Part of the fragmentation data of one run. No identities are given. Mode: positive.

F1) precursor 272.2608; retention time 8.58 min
strong (>30%): 272.258
medium (5-30%): 104.069

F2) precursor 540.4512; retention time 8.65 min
strong (>30%): 133.084 197.187 281.172 283.180 327.201 540.443
medium (5-30%): 73.066 161.078 191.106 211.122 241.252 253.105 265.161 283.110 311.184 328.199 389.346 419.360 523.428
weak (<5%): 298.349

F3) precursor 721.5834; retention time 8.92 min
strong (>30%): 397.271 721.574
medium (5-30%): 127.072 347.298 409.153 607.385
weak (<5%): 343.134

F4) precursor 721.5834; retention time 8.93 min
strong (>30%): 721.578
medium (5-30%): 397.272 471.232
weak (<5%): 270.319 664.465

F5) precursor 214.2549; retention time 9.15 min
strong (>30%): 214.256
medium (5-30%): 85.030 95.067

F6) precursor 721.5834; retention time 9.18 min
strong (>30%): 721.580
medium (5-30%): 147.118 347.287 397.273
weak (<5%): 100.112 398.274 472.236 495.233

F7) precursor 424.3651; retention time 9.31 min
strong (>30%): 89.060 133.085 239.146
medium (5-30%): 143.070 240.154 283.178 390.325 407.340

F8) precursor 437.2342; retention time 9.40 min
strong (>30%): 437.230
medium (5-30%): 133.082 163.104 227.077 239.146 421.351

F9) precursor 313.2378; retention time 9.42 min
strong (>30%): 313.235
weak (<5%): 60.043 62.061 87.026 272.127

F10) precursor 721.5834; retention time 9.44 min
strong (>30%): 397.274 721.575
medium (5-30%): 69.069 80.947 347.282 395.317 587.294
weak (<5%): 303.305

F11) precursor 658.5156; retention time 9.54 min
strong (>30%): 658.510
medium (5-30%): 89.058 117.069 223.130 227.158 285.149 439.318 459.283 573.252
weak (<5%): 128.108 309.184 365.177 397.255 413.289 415.256

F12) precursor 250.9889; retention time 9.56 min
strong (>30%): 196.966 223.978
medium (5-30%): 119.035 177.092 178.070
weak (<5%): 221.046

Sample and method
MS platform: 6560 Q-TOF LC/MS
Preparation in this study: Lipid extraction of zebrafish liver; LC-MS/MS on an Agilent 6560 ion mobility Q-TOF, MS2 acquisition of pooled QC samples.
Study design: Untargeted LC-HRMS lipidomics platform applied to zebrafish liver tissue.
Run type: pooled QC
Dataset: Lipidomics of zebrafish liver tissues
Repository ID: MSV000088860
